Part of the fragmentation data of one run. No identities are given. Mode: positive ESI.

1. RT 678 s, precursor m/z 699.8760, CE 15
349.2233 | 57
416.7571 | 52
487.0901 | 59
490.3245 | 58
512.0590 | 64
577.3539 | 58
610.9518 | 57
612.9188 | 76
612.9588 | 74
631.3743 | 86
670.6248 | 66
687.4361 | 100
688.8380 | 62
691.9358 | 62

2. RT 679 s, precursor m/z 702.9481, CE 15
89.0597 | 60
415.2620 | 38
495.1503 | 48
514.3216 | 57
519.5150 | 46
606.1270 | 76
614.6237 | 36
630.7346 | 36
657.0201 | 36
690.0972 | 100
692.4556 | 40
700.9245 | 50
701.4254 | 43
702.9442 | 38

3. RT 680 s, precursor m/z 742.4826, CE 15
102.1105 | 51
419.2498 | 81
479.0170 | 58
578.5616 | 64
695.6201 | 58
703.8354 | 55
715.6627 | 60
721.7779 | 67
731.2142 | 68
732.4772 | 53
733.9826 | 56
736.9617 | 100
737.3760 | 62
740.9666 | 79

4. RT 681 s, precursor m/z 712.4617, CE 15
103.0770 | 85
452.2931 | 69
467.2917 | 74
512.0609 | 55
519.1187 | 55
526.3141 | 63
558.1298 | 51
604.1799 | 83
625.8153 | 58
635.3917 | 100
661.1697 | 58
687.4566 | 55
690.7464 | 48
701.7740 | 60

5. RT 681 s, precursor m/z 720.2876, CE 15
103.0747 | 63
404.2370 | 70
508.6879 | 74
594.3742 | 90
645.8915 | 82
668.6647 | 71
686.2286 | 66
690.0515 | 88
690.1934 | 66
694.6694 | 100
695.0879 | 70
698.7710 | 77
706.0522 | 76
710.1022 | 90

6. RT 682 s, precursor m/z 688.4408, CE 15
89.0600 | 72
272.7774 | 53
490.7813 | 68
581.3765 | 63
581.7014 | 66
593.3610 | 68
595.3776 | 100
596.6943 | 95
611.3787 | 45
648.0633 | 61
657.6756 | 60
662.4147 | 52
666.4092 | 43
677.0914 | 45

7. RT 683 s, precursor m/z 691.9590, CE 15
89.0587 | 49
265.1717 | 52
351.2286 | 62
417.7427 | 49
441.2662 | 62
467.7833 | 58
513.6606 | 51
561.6718 | 100
576.6940 | 48
598.7769 | 49
600.3810 | 48
621.3794 | 51
658.9148 | 58
682.8356 | 51

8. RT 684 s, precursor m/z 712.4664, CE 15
201.1510 | 45
334.7085 | 55
335.3731 | 49
588.8549 | 59
602.3707 | 69
633.3868 | 67
644.6201 | 48
649.9150 | 95
685.0715 | 51
688.9224 | 52
694.6866 | 100
698.2111 | 92
702.1026 | 52
704.7081 | 57

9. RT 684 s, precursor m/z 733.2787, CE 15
89.0594 | 62
373.2293 | 60
490.7993 | 60
555.2872 | 63
573.3502 | 80
630.3723 | 56
649.0718 | 65
671.7399 | 60
674.8756 | 55
677.8900 | 59
703.4122 | 55
704.4502 | 79
723.4478 | 86
731.3922 | 100

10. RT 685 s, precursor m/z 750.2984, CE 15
89.0602 | 75
359.7083 | 71
418.7219 | 73
584.5750 | 80
662.6038 | 72
708.2141 | 60
708.4525 | 61
713.7686 | 74
715.4681 | 56
724.6285 | 58
734.7118 | 57
738.4758 | 66
739.8917 | 64
750.2958 | 100

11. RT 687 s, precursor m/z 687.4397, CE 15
89.0591 | 83
147.1038 | 76
191.1278 | 71
442.2384 | 84
479.9579 | 65
483.8096 | 73
564.3316 | 88
567.3011 | 69
581.8497 | 96
585.1063 | 64
601.3707 | 65
642.7904 | 74
685.4263 | 96
687.4366 | 100

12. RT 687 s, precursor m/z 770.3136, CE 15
161.1133 | 64
189.1312 | 40
293.1763 | 68
466.7975 | 68
499.6573 | 100
564.0471 | 49
660.2509 | 70
681.7524 | 44
703.7657 | 45
723.4406 | 40
747.4688 | 93
754.4747 | 53
756.8470 | 75
762.7901 | 52

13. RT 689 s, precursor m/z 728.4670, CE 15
89.0599 | 74
191.1272 | 100
272.0060 | 99
377.2293 | 68
449.9470 | 76
478.9825 | 66
533.3186 | 81
588.8658 | 66
614.3929 | 61
651.8987 | 89
694.9403 | 64
701.9406 | 70
714.8542 | 63
720.1172 | 61

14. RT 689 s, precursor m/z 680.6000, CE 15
343.2119 | 77
422.8781 | 89
491.2914 | 70
526.8186 | 71
537.6619 | 71
583.3579 | 69
591.3737 | 74
640.9244 | 97
642.7847 | 69
650.2119 | 82
652.4025 | 100
653.6750 | 70
656.0042 | 73
666.7576 | 76

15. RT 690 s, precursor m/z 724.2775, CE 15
89.0594 | 100
385.2310 | 50
479.2950 | 53
506.3039 | 45
515.3282 | 58
535.0927 | 76
548.0941 | 50
555.6002 | 45
581.6166 | 48
627.3937 | 62
650.9095 | 59
697.6394 | 56
704.9955 | 53
716.4375 | 50

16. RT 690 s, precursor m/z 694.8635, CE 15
89.0598 | 86
103.0741 | 66
103.0775 | 69
145.1199 | 63
180.1082 | 62
358.9720 | 67
421.9290 | 100
466.9504 | 90
481.5535 | 66
509.3279 | 81
549.3064 | 66
599.3705 | 75
604.3723 | 68
611.1243 | 63

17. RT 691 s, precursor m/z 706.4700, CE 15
131.1066 | 60
378.9952 | 61
455.2709 | 60
544.3410 | 51
571.3199 | 100
598.0292 | 64
601.7652 | 44
623.5812 | 53
635.1499 | 50
641.6119 | 51
662.1892 | 55
670.8251 | 54
691.7803 | 84
697.0364 | 59

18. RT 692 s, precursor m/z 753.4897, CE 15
133.0882 | 69
227.1282 | 56
417.7548 | 56
552.0950 | 54
606.2142 | 54
667.7880 | 85
696.4332 | 94
705.9250 | 73
726.2061 | 54
726.2922 | 73
731.0542 | 100
735.9667 | 77
743.3090 | 87
751.1401 | 64

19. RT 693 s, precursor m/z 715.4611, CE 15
89.0602 | 80
245.1587 | 52
411.9232 | 64
431.9305 | 100
532.1493 | 52
571.6945 | 52
598.0999 | 53
615.3846 | 62
635.3702 | 54
646.0695 | 74
650.4097 | 53
683.4202 | 68
693.4342 | 97
694.4171 | 66

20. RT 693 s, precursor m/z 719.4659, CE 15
89.0594 | 92
317.1747 | 82
351.2302 | 78
439.0086 | 74
467.2751 | 64
509.1028 | 100
510.5813 | 61
552.0837 | 60
563.3657 | 61
615.7252 | 60
623.3684 | 63
660.5768 | 70
695.5511 | 99
705.8487 | 97

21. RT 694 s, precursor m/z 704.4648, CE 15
89.0580 | 76
381.8950 | 97
436.8008 | 60
504.5048 | 59
512.3144 | 62
593.3605 | 72
612.7568 | 69
635.7311 | 60
662.5782 | 87
666.2130 | 100
672.0739 | 76
678.7611 | 65
691.9303 | 90
692.0293 | 61

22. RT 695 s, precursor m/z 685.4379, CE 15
89.0597 | 73
243.1333 | 38
285.1653 | 46
417.2527 | 100
501.9977 | 40
527.3244 | 48
569.3690 | 57
582.6933 | 83
585.3542 | 61
626.7854 | 54
665.4138 | 41
672.4381 | 50
678.8178 | 60
685.4282 | 72

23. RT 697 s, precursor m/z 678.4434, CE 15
133.0857 | 70
271.1447 | 49
401.9103 | 45
406.9140 | 44
454.9526 | 47
476.2922 | 53
522.9398 | 52
596.3607 | 100
615.8718 | 41
619.7231 | 83
631.1817 | 41
654.1570 | 46
673.6698 | 48
676.6813 | 43

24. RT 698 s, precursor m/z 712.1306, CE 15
89.0608 | 66
231.1427 | 67
481.3060 | 54
482.2921 | 74
531.7281 | 54
544.3466 | 57
610.0563 | 59
615.8472 | 100
645.4080 | 53
672.4410 | 66
678.5689 | 72
681.4290 | 59
690.5972 | 84
699.9381 | 79

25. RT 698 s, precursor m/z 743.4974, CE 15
116.9910 | 65
133.0863 | 77
380.7300 | 68
474.2908 | 65
522.3310 | 65
549.3255 | 100
563.3416 | 68
624.7769 | 71
665.4385 | 75
674.9268 | 73
687.4420 | 72
707.4581 | 76
719.6025 | 98
732.8512 | 67

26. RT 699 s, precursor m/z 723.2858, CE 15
89.0608 | 85
133.0866 | 66
328.1961 | 100
395.2350 | 50
403.2474 | 91
431.7626 | 54
489.9731 | 59
508.6671 | 76
657.7668 | 57
678.4586 | 58
692.4590 | 60
711.6404 | 56
720.4638 | 54
720.6815 | 50

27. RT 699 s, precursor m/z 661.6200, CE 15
335.8474 | 39
434.2704 | 40
442.2723 | 36
461.2687 | 36
492.3418 | 37
496.2754 | 37
559.0143 | 37
567.6013 | 53
572.3517 | 44
579.0323 | 59
620.8910 | 39
621.3780 | 45
642.6553 | 38
652.3242 | 100

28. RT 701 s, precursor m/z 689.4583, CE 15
89.0603 | 74
101.0602 | 81
387.4276 | 75
407.4445 | 82
417.2428 | 80
417.5088 | 86
492.3222 | 67
494.3028 | 92
542.3301 | 100
609.6369 | 88
624.3906 | 67
624.7161 | 95
651.4105 | 67
660.9008 | 82

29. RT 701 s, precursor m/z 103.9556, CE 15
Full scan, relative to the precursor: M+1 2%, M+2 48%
59.0195 | 30
59.1445 | 49
68.1274 | 48
80.7386 | 25
83.5586 | 29
84.0746 | 100
93.0581 | 56
94.2488 | 26

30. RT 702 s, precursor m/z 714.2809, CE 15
89.0590 | 49
133.0859 | 38
342.4168 | 32
505.2844 | 33
520.8611 | 29
533.9241 | 33
593.1109 | 32
599.8699 | 49
604.3788 | 35
626.3816 | 39
651.4151 | 34
656.6909 | 30
700.6446 | 100
706.1840 | 30

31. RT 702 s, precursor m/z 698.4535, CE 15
147.1048 | 35
207.1454 | 42
475.6885 | 37
495.3189 | 40
508.6568 | 34
550.3337 | 34
606.9783 | 47
641.7433 | 40
646.4083 | 42
667.0312 | 100
669.9171 | 38
677.2115 | 34
679.1824 | 49
680.7652 | 41

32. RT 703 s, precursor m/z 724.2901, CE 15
89.0576 | 8
415.2639 | 8
544.0336 | 10
564.3452 | 8
593.1573 | 8
593.3369 | 14
645.7026 | 8
646.4181 | 8
683.2214 | 9
684.1146 | 8
685.4331 | 100
686.4318 | 12
686.4439 | 10
724.2927 | 18

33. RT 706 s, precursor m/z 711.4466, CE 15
388.2458 | 57
417.2652 | 55
469.0416 | 39
486.1808 | 39
515.0704 | 57
530.6718 | 38
551.3346 | 61
564.8461 | 53
585.9843 | 51
615.8781 | 48
674.7542 | 38
705.9943 | 71
709.7883 | 38
711.4373 | 100

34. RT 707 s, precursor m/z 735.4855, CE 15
222.1418 | 61
286.7721 | 96
367.2213 | 74
511.8170 | 76
513.3204 | 100
528.6751 | 66
607.3547 | 66
617.4362 | 95
652.9032 | 80
677.9077 | 64
679.6830 | 63
692.6779 | 61
695.4417 | 73
718.7695 | 60

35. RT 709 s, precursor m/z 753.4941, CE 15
89.0604 | 54
538.2964 | 42
584.8801 | 47
600.6484 | 100
641.1679 | 82
704.2776 | 53
720.1993 | 63
721.0389 | 50
725.4568 | 44
725.9534 | 80
730.2050 | 49
747.0512 | 93
747.4798 | 49
751.7504 | 44

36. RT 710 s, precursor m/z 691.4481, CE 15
348.8416 | 87
546.8492 | 58
556.6954 | 62
574.1148 | 65
576.0476 | 86
584.0263 | 52
606.0569 | 80
659.2439 | 100
665.9351 | 57
670.0868 | 56
672.0488 | 56
674.9072 | 65
678.4239 | 58
683.1727 | 76

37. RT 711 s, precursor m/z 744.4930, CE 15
374.2273 | 68
395.2355 | 60
557.3453 | 57
573.9578 | 55
603.4249 | 59
607.3555 | 72
607.6172 | 66
614.9012 | 62
627.9933 | 51
653.6992 | 49
701.7605 | 64
706.1975 | 100
708.7004 | 53
730.7128 | 54

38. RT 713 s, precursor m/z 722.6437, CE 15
173.1005 | 50
213.1089 | 44
406.4903 | 46
482.0480 | 60
519.3252 | 49
527.9269 | 69
573.6867 | 50
633.3886 | 47
638.5633 | 42
674.9238 | 42
710.1671 | 100
713.3060 | 51
713.6080 | 44
718.4645 | 41

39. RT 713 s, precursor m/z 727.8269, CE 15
89.0610 | 64
271.1519 | 46
316.8695 | 41
353.4179 | 45
359.2018 | 39
509.9724 | 39
511.8018 | 59
518.3254 | 48
565.3476 | 100
566.8812 | 42
586.0376 | 54
636.3899 | 46
647.4003 | 68
652.8169 | 42

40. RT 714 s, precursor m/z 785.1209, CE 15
165.2152 | 66
326.2078 | 96
343.2070 | 60
601.1431 | 80
604.4669 | 59
606.8715 | 57
639.6363 | 79
660.9097 | 62
674.7764 | 60
703.9509 | 100
747.9856 | 94
760.1470 | 60
766.8253 | 64
769.5034 | 64

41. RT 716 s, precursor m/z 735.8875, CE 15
89.0604 | 93
443.4713 | 93
457.2899 | 61
460.7842 | 72
463.3052 | 64
584.3800 | 57
601.3727 | 89
606.7040 | 57
686.4350 | 58
692.0685 | 74
701.6929 | 66
716.4455 | 63
722.1472 | 61
726.3021 | 100

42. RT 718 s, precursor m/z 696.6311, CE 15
133.0871 | 65
149.8879 | 54
378.2840 | 58
424.2661 | 60
451.2840 | 56
493.5524 | 100
510.1272 | 56
528.8202 | 85
546.3736 | 51
637.8999 | 61
657.5029 | 54
667.5827 | 63
683.1794 | 61
684.5877 | 55

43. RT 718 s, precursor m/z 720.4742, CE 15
422.4537 | 74
592.8821 | 70
606.3811 | 100
627.3713 | 60
629.1275 | 78
649.3906 | 62
651.4026 | 66
666.4023 | 87
676.2396 | 83
690.9219 | 76
708.6149 | 72
713.2366 | 63
718.9506 | 69
720.4636 | 100

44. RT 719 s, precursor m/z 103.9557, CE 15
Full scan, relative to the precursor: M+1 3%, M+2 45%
58.1716 | 100

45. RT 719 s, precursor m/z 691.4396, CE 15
215.1432 | 58
285.1681 | 50
311.8658 | 100
412.9193 | 55
441.2572 | 53
445.2723 | 88
459.2856 | 62
554.0117 | 53
556.8530 | 55
557.3169 | 48
564.5917 | 48
575.3597 | 53
604.3977 | 50
670.2059 | 92

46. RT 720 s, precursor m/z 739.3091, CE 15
446.2941 | 84
559.3390 | 78
576.5606 | 100
611.7059 | 66
644.1536 | 65
654.9526 | 91
670.7435 | 94
674.5043 | 86
684.1113 | 73
689.4296 | 79
691.7643 | 76
693.6193 | 86
700.2566 | 97
709.4478 | 93

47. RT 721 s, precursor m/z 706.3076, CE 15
89.0595 | 41
133.0848 | 42
227.1261 | 50
411.2408 | 42
415.7693 | 45
547.3527 | 100
575.3723 | 40
611.3790 | 46
628.1304 | 40
628.5117 | 38
649.3735 | 49
665.2025 | 67
679.9379 | 40
697.2275 | 58

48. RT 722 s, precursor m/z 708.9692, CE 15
89.0594 | 69
219.1289 | 100
500.0690 | 72
510.3099 | 51
532.5197 | 55
547.3483 | 68
585.8561 | 62
634.3177 | 84
648.6166 | 54
666.6010 | 62
682.5608 | 60
699.4514 | 81
701.9479 | 49
704.1054 | 67

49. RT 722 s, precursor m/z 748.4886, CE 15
489.9727 | 54
502.0752 | 50
503.3282 | 49
512.3128 | 41
512.5480 | 47
544.0118 | 50
654.7479 | 47
659.0886 | 42
666.1948 | 67
678.4259 | 45
686.4454 | 42
687.4384 | 43
714.4658 | 100
727.4654 | 48

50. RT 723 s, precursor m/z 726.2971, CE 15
59.0481 | 61
159.1149 | 53
429.2856 | 57
441.9459 | 50
446.7682 | 55
469.8111 | 75
499.2914 | 73
515.8199 | 50
562.3427 | 62
593.9826 | 54
616.7238 | 54
663.0170 | 100
664.5711 | 55
702.4470 | 54

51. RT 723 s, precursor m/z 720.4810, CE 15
89.0606 | 67
392.9076 | 73
465.9515 | 51
519.5670 | 58
563.3459 | 57
582.3658 | 100
591.3654 | 55
610.4019 | 79
612.1520 | 58
629.4153 | 54
629.9120 | 51
642.6428 | 53
701.4293 | 64
702.4334 | 83

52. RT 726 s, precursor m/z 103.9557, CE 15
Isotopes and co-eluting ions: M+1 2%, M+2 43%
54.9415 | 80
59.0752 | 46
61.9685 | 54
62.0801 | 37
64.8831 | 100
65.0687 | 34
71.0038 | 46
73.9434 | 46
83.9699 | 37
87.1076 | 51
90.0124 | 37

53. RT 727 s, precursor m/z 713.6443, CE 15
289.1642 | 77
307.1863 | 83
357.2146 | 61
389.2118 | 80
471.7671 | 80
493.8025 | 76
500.2991 | 61
552.3311 | 70
576.3431 | 100
577.3607 | 76
591.9860 | 73
657.9277 | 60
660.3813 | 61
674.7571 | 92

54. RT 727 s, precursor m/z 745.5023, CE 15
315.1736 | 66
331.1549 | 66
437.2748 | 69
462.2643 | 74
468.0716 | 98
485.9695 | 100
526.5634 | 100
562.8647 | 64
599.5662 | 95
633.5364 | 67
658.4012 | 70
662.0822 | 69
707.7141 | 76
716.0796 | 67

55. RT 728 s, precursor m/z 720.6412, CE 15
89.0590 | 61
133.0844 | 52
246.1461 | 56
363.2123 | 81
501.0629 | 100
544.6624 | 80
547.3480 | 83
605.3768 | 55
634.9008 | 89
656.7352 | 54
690.9458 | 57
693.4207 | 76
704.4195 | 60
715.8937 | 54

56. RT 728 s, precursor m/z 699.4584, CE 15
89.0591 | 69
403.2296 | 40
462.2627 | 37
509.9834 | 35
587.8716 | 100
606.3738 | 35
611.8635 | 45
615.3708 | 38
617.3848 | 42
620.3979 | 44
662.5013 | 39
666.4101 | 48
694.4910 | 73
695.0972 | 36

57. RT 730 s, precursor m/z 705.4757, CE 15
343.1907 | 44
359.2060 | 61
371.7337 | 42
389.7800 | 38
460.0399 | 53
503.9657 | 38
538.6769 | 40
602.1775 | 81
648.2043 | 55
668.9163 | 100
669.8810 | 42
674.2297 | 98
674.9357 | 41
695.4083 | 67

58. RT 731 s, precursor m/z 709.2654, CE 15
244.1524 | 100
339.8718 | 59
462.7886 | 69
471.2783 | 95
519.3150 | 86
533.0057 | 59
569.0918 | 64
569.3606 | 96
579.9042 | 75
617.4237 | 61
627.3939 | 75
636.0811 | 61
665.9296 | 74
679.4181 | 68

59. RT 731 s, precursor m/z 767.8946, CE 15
271.1926 | 83
355.2472 | 88
456.9378 | 100
537.5869 | 72
546.6979 | 70
599.3946 | 73
605.7095 | 60
679.1808 | 87
680.1719 | 74
681.2255 | 66
685.4263 | 78
693.0353 | 69
700.2422 | 69
759.9798 | 69

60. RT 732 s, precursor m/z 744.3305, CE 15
89.0606 | 100
352.2109 | 46
359.1998 | 42
544.5914 | 39
562.8377 | 41
572.9801 | 63
585.7128 | 41
608.0275 | 41
610.0032 | 59
618.8910 | 41
680.2020 | 71
709.9582 | 45
735.0106 | 59
739.9510 | 72

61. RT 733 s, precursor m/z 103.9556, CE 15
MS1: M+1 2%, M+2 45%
61.0720 | 51
62.9279 | 30
73.0673 | 77
79.9158 | 96
82.1125 | 55
83.0449 | 100
101.9104 | 32

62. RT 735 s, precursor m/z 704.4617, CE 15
133.0860 | 35
278.9214 | 38
285.2390 | 36
329.1902 | 33
367.8964 | 100
468.3738 | 33
470.7960 | 36
472.2834 | 48
479.5353 | 39
553.0203 | 41
583.3154 | 37
629.0104 | 40
638.3796 | 41
669.1412 | 84

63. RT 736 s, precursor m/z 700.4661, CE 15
164.1094 | 55
227.1252 | 59
289.6797 | 53
303.1661 | 100
393.2539 | 54
432.2531 | 55
460.9456 | 55
491.7972 | 54
500.7997 | 74
555.3460 | 54
591.6908 | 67
592.3501 | 54
649.0827 | 64
680.7424 | 71

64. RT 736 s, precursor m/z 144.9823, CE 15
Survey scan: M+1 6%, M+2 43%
103.9577 | 100
105.9549 | 52
106.9583 | 93
132.0818 | 76
143.0748 | 66

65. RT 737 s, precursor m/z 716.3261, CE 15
208.1418 | 95
418.7514 | 76
420.2690 | 80
446.7588 | 62
496.3166 | 71
513.0507 | 76
540.6334 | 98
565.3239 | 66
583.3506 | 85
629.2704 | 95
675.7482 | 67
702.7529 | 100
709.4379 | 69
714.7902 | 74

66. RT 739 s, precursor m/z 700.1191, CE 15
133.0854 | 45
288.6924 | 56
362.3963 | 45
416.2641 | 47
418.2372 | 41
446.2694 | 45
513.3307 | 45
520.3131 | 40
563.1080 | 50
622.0432 | 51
669.7548 | 45
681.6208 | 58
689.4377 | 100
696.0829 | 43

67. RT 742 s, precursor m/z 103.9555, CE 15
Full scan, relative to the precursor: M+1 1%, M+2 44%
52.9933 | 47
61.0071 | 69
62.0004 | 60
67.0239 | 100
74.0836 | 33
91.9665 | 80
93.0413 | 50

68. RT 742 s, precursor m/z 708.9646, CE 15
89.0577 | 39
133.0859 | 44
396.2444 | 67
424.2166 | 36
445.2690 | 55
462.2740 | 48
470.2663 | 66
473.7982 | 40
477.5552 | 43
587.6943 | 41
610.1779 | 41
623.3869 | 49
634.9093 | 44
697.0391 | 100

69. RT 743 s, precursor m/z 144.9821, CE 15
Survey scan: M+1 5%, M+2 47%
77.9413 | 15
102.8915 | 27
103.9558 | 80
105.9553 | 100
106.0660 | 44
122.8451 | 18
132.0799 | 21
133.0631 | 22
143.0755 | 15

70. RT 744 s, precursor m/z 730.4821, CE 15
173.0965 | 47
351.2010 | 50
417.1047 | 42
457.0286 | 73
531.7266 | 45
534.0460 | 61
573.3989 | 100
577.6876 | 56
606.7061 | 49
620.1425 | 61
645.0503 | 53
705.6808 | 48
716.7981 | 56
730.4890 | 53

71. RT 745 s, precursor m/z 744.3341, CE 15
160.1098 | 64
357.2269 | 56
365.2353 | 96
462.2620 | 51
477.2852 | 59
520.7911 | 50
583.3685 | 50
614.0619 | 58
662.7188 | 64
679.3975 | 63
710.9276 | 52
715.4332 | 64
723.6992 | 100
739.4331 | 57

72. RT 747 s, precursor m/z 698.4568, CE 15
293.1696 | 40
451.9213 | 42
478.0464 | 67
484.8061 | 40
490.9712 | 49
505.9618 | 44
542.3200 | 51
568.1521 | 100
632.0557 | 53
636.0705 | 40
664.4191 | 42
673.9012 | 59
684.9286 | 60
698.4514 | 56

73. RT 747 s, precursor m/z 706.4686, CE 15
133.0887 | 65
159.1373 | 47
237.1599 | 45
257.1427 | 59
406.7432 | 87
503.3283 | 59
505.3006 | 57
521.2844 | 52
525.5042 | 54
564.0024 | 52
606.8494 | 100
665.4279 | 49
680.4484 | 55
694.7999 | 48

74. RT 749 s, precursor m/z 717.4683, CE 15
89.0604 | 71
177.1107 | 74
288.1921 | 73
396.7394 | 74
424.2678 | 80
532.3596 | 97
573.8634 | 65
575.3267 | 76
606.7021 | 75
665.3954 | 73
680.4255 | 100
681.7620 | 70
686.1240 | 60
689.7579 | 60

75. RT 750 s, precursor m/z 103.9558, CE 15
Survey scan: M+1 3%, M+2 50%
51.0023 | 23
71.0869 | 36
72.0982 | 33
82.9876 | 100
86.9008 | 19
95.9168 | 28

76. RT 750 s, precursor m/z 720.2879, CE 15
89.0596 | 44
191.1288 | 42
315.1308 | 42
441.2155 | 40
457.9237 | 48
497.2759 | 100
497.2867 | 100
498.2812 | 48
500.0912 | 38
576.3597 | 51
593.3470 | 44
624.1807 | 59
652.4031 | 49
689.8231 | 37

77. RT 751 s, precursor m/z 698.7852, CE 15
89.0623 | 55
251.0461 | 69
350.8207 | 78
363.1692 | 83
376.2186 | 54
461.2710 | 63
534.6634 | 62
543.2776 | 49
555.3629 | 55
571.3638 | 49
591.3501 | 59
607.3499 | 55
668.4113 | 100
682.7849 | 49

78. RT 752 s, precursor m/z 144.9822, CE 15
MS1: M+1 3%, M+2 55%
103.9562 | 100
105.9521 | 28
106.0702 | 45
107.0609 | 24
126.0355 | 27
128.0491 | 31

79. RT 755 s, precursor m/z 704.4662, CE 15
291.8504 | 31
342.9782 | 30
403.8992 | 32
461.3352 | 49
514.0550 | 30
535.5679 | 100
593.0633 | 32
647.0013 | 31
656.8976 | 28
665.0750 | 28
671.0771 | 39
673.1630 | 56
678.9535 | 34
699.1188 | 33

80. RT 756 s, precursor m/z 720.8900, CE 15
222.1396 | 58
230.0586 | 84
262.8518 | 58
311.1640 | 56
397.2856 | 60
435.5200 | 62
436.0196 | 58
452.9412 | 54
463.7833 | 68
549.6593 | 50
568.1423 | 74
710.0316 | 52
710.4294 | 63
717.4390 | 100

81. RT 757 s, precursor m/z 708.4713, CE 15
145.1211 | 55
178.1121 | 50
466.3041 | 51
482.7880 | 56
484.2933 | 61
515.0811 | 58
594.2062 | 54
611.7736 | 46
643.1558 | 100
645.4373 | 82
647.7416 | 68
673.4237 | 72
682.4152 | 47
694.9517 | 47

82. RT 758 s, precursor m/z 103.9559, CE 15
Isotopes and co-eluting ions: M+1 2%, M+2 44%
57.0575 | 36
67.0720 | 34
72.9999 | 68
76.8735 | 57
87.9960 | 68
94.9879 | 100
100.1345 | 43
102.0632 | 32

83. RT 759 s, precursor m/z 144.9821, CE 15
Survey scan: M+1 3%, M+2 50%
61.9980 | 10
103.9522 | 24
103.9564 | 100
105.9536 | 20
120.0802 | 22
129.0585 | 18
143.0616 | 43

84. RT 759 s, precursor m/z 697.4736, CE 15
89.0624 | 79
129.8959 | 54
282.9841 | 65
285.2480 | 69
373.2412 | 74
476.2880 | 74
512.0254 | 95
538.9954 | 56
572.1480 | 100
586.3500 | 76
592.3668 | 59
615.7197 | 55
655.7498 | 56
677.4473 | 70

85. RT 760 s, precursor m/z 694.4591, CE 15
89.0613 | 49
253.1559 | 100
358.2110 | 60
441.7659 | 53
461.9319 | 39
505.9433 | 46
518.3251 | 69
563.6696 | 41
593.8412 | 53
614.3888 | 42
629.3555 | 44
648.4044 | 41
648.7596 | 53
674.4258 | 65

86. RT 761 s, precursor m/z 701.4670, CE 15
103.0747 | 70
131.1016 | 47
433.2494 | 54
438.2586 | 44
545.8738 | 88
574.7561 | 82
578.6923 | 54
592.3507 | 69
599.6202 | 57
621.4064 | 45
653.6544 | 52
660.3898 | 100
665.9951 | 49
686.5895 | 60

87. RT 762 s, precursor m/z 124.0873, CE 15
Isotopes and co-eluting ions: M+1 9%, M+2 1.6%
51.0435 | 16
52.0790 | 19
68.0896 | 15
79.1132 | 42
82.9731 | 100
83.0620 | 33
83.0769 | 17
84.8691 | 41
85.1094 | 18
89.8916 | 22
97.9104 | 38
100.8776 | 39
120.0178 | 25
124.0890 | 72

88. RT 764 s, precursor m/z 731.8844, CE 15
199.0887 | 58
299.2657 | 59
315.1750 | 59
383.2200 | 100
486.9453 | 69
586.8648 | 65
622.3870 | 89
644.3989 | 85
681.2246 | 55
696.0776 | 54
706.1842 | 51
710.9467 | 51
714.7828 | 54
728.0597 | 71

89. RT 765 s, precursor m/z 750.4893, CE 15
89.0626 | 35
213.1089 | 44
227.1340 | 34
283.1885 | 40
373.2154 | 47
455.3412 | 41
501.2978 | 100
503.8951 | 35
532.6487 | 40
558.3023 | 38
568.5986 | 38
621.1204 | 41
647.0614 | 48
707.7668 | 49

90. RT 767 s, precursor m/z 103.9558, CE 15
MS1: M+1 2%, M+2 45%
54.0527 | 60
59.9213 | 52
60.9346 | 69
65.9888 | 88
72.9301 | 50
74.9314 | 62
75.9774 | 76
76.8794 | 50
78.0652 | 33
79.8843 | 74
80.0803 | 86
90.8885 | 60
92.9866 | 100
96.0762 | 50

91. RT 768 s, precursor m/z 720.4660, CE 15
180.1088 | 48
373.2199 | 34
402.2608 | 43
417.7546 | 100
447.2765 | 36
477.3007 | 52
523.3293 | 73
571.3274 | 35
592.4120 | 36
598.4023 | 34
650.2316 | 36
652.0557 | 43
687.9297 | 40
694.8611 | 51

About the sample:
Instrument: Waters SYNAPT G2-S
